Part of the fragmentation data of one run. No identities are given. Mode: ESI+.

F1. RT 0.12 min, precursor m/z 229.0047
strong (>30%): 201.0097 158.9880
medium (5-30%): 186.9829 184.9648 182.9999 168.9722 163.9400 83.0216
weak (<5%): 185.9489 157.9917

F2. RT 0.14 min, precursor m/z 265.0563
strong (>30%): 163.0026 144.9919
medium (5-30%): 210.0045 205.0238 181.0134 177.9672 135.0075 130.0494 116.9967 101.9861 98.9865 84.9596

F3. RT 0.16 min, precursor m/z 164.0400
strong (>30%): 164.0415 141.0250 139.9821 135.0077 116.9661 84.9597
medium (5-30%): 141.9784 140.9816 120.9808 116.9970 105.0330 102.9702 98.9865 56.9653

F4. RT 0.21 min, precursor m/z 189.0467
strong (>30%): 147.0249 119.0300
medium (5-30%): 179.0623 165.0355 161.0518 148.0259 137.0406 129.0142 118.0460
weak (<5%): 101.0194

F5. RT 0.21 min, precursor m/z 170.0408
strong (>30%): 147.0248 137.0405 119.0300
medium (5-30%): 165.0354 148.0260 146.0297 129.0128 128.0191 101.0194
weak (<5%): 118.0348

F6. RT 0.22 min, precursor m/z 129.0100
strong (>30%): 119.0298 105.0032 100.0242 86.9927 82.0138 68.9824
medium (5-30%): 118.0348 110.0086 107.0008 106.0039 102.0218 101.0252 101.0194 87.9933

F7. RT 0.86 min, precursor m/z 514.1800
strong (>30%): 188.0706
medium (5-30%): 205.0972 189.0738 146.0600

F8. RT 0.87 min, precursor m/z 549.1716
strong (>30%): 188.0705
medium (5-30%): 205.0972 189.0740 146.0600
weak (<5%): 248.0947 231.0687

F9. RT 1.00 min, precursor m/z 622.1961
strong (>30%): 205.0971 188.0705
medium (5-30%): 146.0600
weak (<5%): 189.0739

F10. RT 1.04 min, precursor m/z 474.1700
strong (>30%): 345.1305 188.0706
medium (5-30%): 346.1333 205.0975 204.0687 151.0391 146.0596 144.0475
weak (<5%): 302.1239 130.0650 84.0805

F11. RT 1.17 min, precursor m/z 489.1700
strong (>30%): 195.0761 180.0879 120.0443
medium (5-30%): 386.1221 356.1143 338.1017 190.0497 177.0547 73.0287
weak (<5%): 324.1218 181.0904

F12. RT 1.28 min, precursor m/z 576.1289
strong (>30%): 397.0708 254.0334 236.0229 210.0438
medium (5-30%): 415.0813 398.0734 353.0811 345.1123 327.1013 272.0437 228.0543 192.0330

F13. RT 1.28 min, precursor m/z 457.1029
strong (>30%): 397.0706 254.0333 236.0229 210.0437
medium (5-30%): 415.0812 353.0806 327.1011 272.0439 228.0543 192.0329
weak (<5%): 398.0733 345.1123

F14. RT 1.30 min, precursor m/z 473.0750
strong (>30%): 325.0630 208.0055 118.0650
medium (5-30%): 413.0417 343.0739 328.0504 326.0663 268.0410 250.0274 226.0161 225.0320 105.0334
weak (<5%): 341.0573 327.0425

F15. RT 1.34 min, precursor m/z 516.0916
strong (>30%): 190.0500 164.0199 105.0369
medium (5-30%): 397.0722 254.0338 220.0971 210.0431 198.0074 134.0093 130.0499 104.0527

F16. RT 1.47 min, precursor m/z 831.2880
strong (>30%): 277.0856 259.0751
medium (5-30%): 567.1765 523.1861 479.1960 344.1285 206.0489 192.0331 160.0281
weak (<5%): 260.0552 227.0703 142.0174 134.0121 116.0017

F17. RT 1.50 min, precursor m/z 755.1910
strong (>30%): 277.0856 259.0751
medium (5-30%): 567.1765 491.0799 479.1961 344.1285 321.0758 260.0562 206.0488 192.0332 160.0283
weak (<5%): 142.0178 134.0125 116.0019

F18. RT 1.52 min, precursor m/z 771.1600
strong (>30%): 319.0371 307.0370 293.0578 275.0470 274.0395 234.0213
medium (5-30%): 411.1001 361.0835 360.0995 273.0312 232.0422 208.0055 175.0168 157.9899

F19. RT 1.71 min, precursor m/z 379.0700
strong (>30%): 114.0662
medium (5-30%): 307.0370 293.0580 275.0471 234.0213 115.0697
weak (<5%): 232.0418 208.0053 157.9901

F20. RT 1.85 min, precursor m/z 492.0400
strong (>30%): 323.0226 305.0108 262.9897 199.0279
medium (5-30%): 352.1034 286.9999 231.1129 181.0174 176.0704 175.0788 160.0281 142.0167 114.0665 61.0400

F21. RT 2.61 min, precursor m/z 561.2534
strong (>30%): 305.1102 279.1313
medium (5-30%): 306.1137 288.0840 262.1049 169.0586 152.0317 123.0529
weak (<5%): 280.1342 151.0478

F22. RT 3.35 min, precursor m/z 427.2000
strong (>30%): 233.1535 180.1018
medium (5-30%): 251.1252 181.1053 137.0597
weak (<5%): 251.1621

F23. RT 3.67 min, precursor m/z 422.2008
strong (>30%): 229.0860
medium (5-30%): 245.1171 230.0893 229.1433 211.1328 193.1223 151.0390 133.1013 105.0334
weak (<5%): 175.1117 165.1275 147.1167 85.0285

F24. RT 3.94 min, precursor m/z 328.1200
strong (>30%): 184.1049 183.1016 85.0285
medium (5-30%): 328.1197 268.1258 185.1068 166.0944 165.0910 86.0318
weak (<5%): 60.0812

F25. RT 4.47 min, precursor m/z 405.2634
strong (>30%): 405.2668 369.2428 351.2316 333.2205 209.1324 164.0371 122.0269 99.0441 95.0857 81.0699
medium (5-30%): 153.1274 133.1009 107.0854 97.0648

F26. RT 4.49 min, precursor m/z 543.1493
strong (>30%): 299.1158 281.1055
medium (5-30%): 423.0970 385.1261 367.1113 343.1062 341.1383 325.0961 323.1276 282.1090 263.0938 137.0598
weak (<5%): 114.0660

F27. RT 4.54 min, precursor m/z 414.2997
strong (>30%): 414.2974 339.2681 321.2572 215.1794 201.1636 161.1324 158.0811 147.1167 107.0854 76.0395
medium (5-30%): 175.1480 135.1167 133.1010 81.0700

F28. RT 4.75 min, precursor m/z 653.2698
strong (>30%): 453.2274 435.2163 275.0178 233.0081 205.0133 187.0025
medium (5-30%): 477.2371 411.2061 293.0293 259.1700 251.0176 247.0237 214.9976 144.9806

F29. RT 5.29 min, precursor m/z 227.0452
strong (>30%): 163.0026 84.9597
medium (5-30%): 181.0132 162.0070 144.9920 135.0077 119.9969 116.9971 102.9701 101.9861 98.9863
weak (<5%): 120.9812

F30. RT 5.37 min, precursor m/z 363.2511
strong (>30%): 363.2502
medium (5-30%): 202.1071 146.0265 123.1168 118.0322 83.0857 81.0699 57.0702

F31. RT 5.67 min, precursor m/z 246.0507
strong (>30%): 163.0026 144.9920
medium (5-30%): 205.0248 181.0132 135.0075 116.9970 102.9703 101.9862 98.9864 84.9597
weak (<5%): 186.0183

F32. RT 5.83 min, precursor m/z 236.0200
strong (>30%): 177.0294 170.9841 170.9435 159.0188 152.9738 135.0076 116.9970 98.9864
medium (5-30%): 213.0065 195.0404 194.9955 152.9331 134.9631 83.0216

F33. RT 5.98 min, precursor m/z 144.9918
strong (>30%): 121.9661
medium (5-30%): 135.0076 122.0192 103.9556 98.0964 90.0196 84.9597 81.0145 62.9294
weak (<5%): 102.9703 98.0601

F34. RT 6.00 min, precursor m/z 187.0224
strong (>30%): 163.0025 135.0076 116.9970 84.9597
medium (5-30%): 153.0181 144.9920 134.9620 120.9809 119.9970 119.9752 118.9674 102.9702 101.9864 98.9865

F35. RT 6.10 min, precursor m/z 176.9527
strong (>30%): 105.0334
medium (5-30%): 155.9747 150.9802 132.9694 119.0490 116.0020 114.0372 97.9916 56.9652
weak (<5%): 116.9747 91.0540

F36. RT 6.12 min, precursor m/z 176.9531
strong (>30%): 105.0335
medium (5-30%): 155.9745 150.9803 132.9694 119.0489 114.0372 97.9914 56.9652
weak (<5%): 116.0018

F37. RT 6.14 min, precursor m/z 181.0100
strong (>30%): 135.0076 105.0335
medium (5-30%): 139.9877 135.0550 129.9788 116.9970 116.9718 111.9682 106.0368 98.9866 97.9912 56.9652
weak (<5%): 153.0183 95.0490

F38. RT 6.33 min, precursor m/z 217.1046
strong (>30%): 217.1047 170.9843 153.9369 152.9738
medium (5-30%): 151.9398 135.9262 135.0079 116.9971 98.9864
weak (<5%): 176.9715 153.0183 134.9633 103.8788 74.9311

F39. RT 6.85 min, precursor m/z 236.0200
strong (>30%): 177.0294 170.9844 170.9455 159.0188 152.9738 135.0075 116.9973 98.9865
medium (5-30%): 194.9952 172.9775 172.9426 152.9345 134.9628 83.0217

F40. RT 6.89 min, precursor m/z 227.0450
strong (>30%): 163.0025 161.9696 84.9597
medium (5-30%): 181.0128 163.9650 144.9920 135.0074 132.9667 119.9752 117.9797 116.9970 116.9719 114.9563 98.9866

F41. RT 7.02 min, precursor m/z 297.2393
strong (>30%): 297.2394
medium (5-30%): 256.2623 254.2843 250.9386 232.9280 228.8884 206.9295 89.0457 84.9596

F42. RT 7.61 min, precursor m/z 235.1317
strong (>30%): 170.9462 152.9357
medium (5-30%): 193.9634 188.9570 177.0293 170.9843 159.0193 116.9969 91.9640
weak (<5%): 152.9730 98.9866

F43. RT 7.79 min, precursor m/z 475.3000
strong (>30%): 363.1719 307.1084 251.0475
medium (5-30%): 419.2333 380.2135 364.1755 313.9597 310.8319 162.8118 88.0099 57.0704

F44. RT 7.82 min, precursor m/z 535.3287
strong (>30%): 419.2345 363.1711 307.1087 251.0462
medium (5-30%): 341.9705 330.8151 266.9380 57.0703

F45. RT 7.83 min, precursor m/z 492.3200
strong (>30%): 363.1733 307.1090 251.0471
medium (5-30%): 475.2987 443.1609 419.2352 413.1991 201.9505 102.9610 95.9213 88.0646 57.0705 53.9516

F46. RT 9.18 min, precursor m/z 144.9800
strong (>30%): 121.9661
medium (5-30%): 144.9821 103.9555 62.9294

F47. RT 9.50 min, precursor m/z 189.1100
strong (>30%): 172.0866 123.9648 121.9731 120.9652
medium (5-30%): 173.0806 148.0873 147.0924 118.9486 81.8684

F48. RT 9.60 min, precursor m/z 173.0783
strong (>30%): 173.0784
medium (5-30%): 144.1807 108.0422 86.0968 59.0610
weak (<5%): 72.0857

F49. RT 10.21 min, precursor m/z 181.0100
strong (>30%): 139.9877 116.9720 105.0335
medium (5-30%): 139.0744 100.9313 100.9155 97.0637

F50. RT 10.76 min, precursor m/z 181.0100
strong (>30%): 139.9877 116.9718 105.0336
medium (5-30%): 139.0971 139.0733 77.9364 74.9678 53.0051

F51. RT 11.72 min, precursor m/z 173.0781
strong (>30%): 173.0784
weak (<5%): 131.0820 130.0608 113.0709 101.1153 60.0447 59.0607

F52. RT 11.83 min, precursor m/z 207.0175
strong (>30%): 133.9746 115.9641
medium (5-30%): 184.0015 165.9908 165.1134 156.9909 116.9724
weak (<5%): 148.0869 84.9597

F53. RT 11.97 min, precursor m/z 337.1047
strong (>30%): 337.1040
medium (5-30%): 250.9388 232.9280 84.9598
weak (<5%): 308.8092 297.9958 278.7578 214.9183 204.0497 173.1779 160.9650

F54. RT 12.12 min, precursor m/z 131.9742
strong (>30%): 113.9637 97.0095 89.0020 88.0043 77.0130 72.9374
medium (5-30%): 131.9742 115.9640 98.0072 87.0041 86.0182 68.0078 61.0401 56.9653

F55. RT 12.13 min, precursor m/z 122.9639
strong (>30%): 88.0232 79.0181 56.9653
medium (5-30%): 70.0129

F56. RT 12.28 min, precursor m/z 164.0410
strong (>30%): 164.0414 141.0251 84.9598
medium (5-30%): 140.0298 139.9822 135.0078 131.9743 119.9752 118.9674 116.9971 116.9517 113.9638 102.9702 61.0401

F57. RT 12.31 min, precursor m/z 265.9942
strong (>30%): 210.0049 195.9775 177.9672 163.0027
medium (5-30%): 224.9273 194.9950 191.9944 176.9718 149.9726 148.9886 144.9919 134.9616 90.9477 84.9598

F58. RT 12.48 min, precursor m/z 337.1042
strong (>30%): 337.1044 224.9017
medium (5-30%): 320.8975 309.9290 295.9026 277.8907 268.8701 267.9066 266.9226 252.8969 249.8960 178.9752 160.9644 132.9697

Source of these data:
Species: Homo sapiens
Mass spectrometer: Q Exactive
Preparation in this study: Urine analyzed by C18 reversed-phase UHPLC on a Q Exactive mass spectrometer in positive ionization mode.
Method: C18 RP-UHPLC positive mode, Q Exactive
Clinical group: healthy
Material: urine
Title: SEED Grants - - Urine
MassIVE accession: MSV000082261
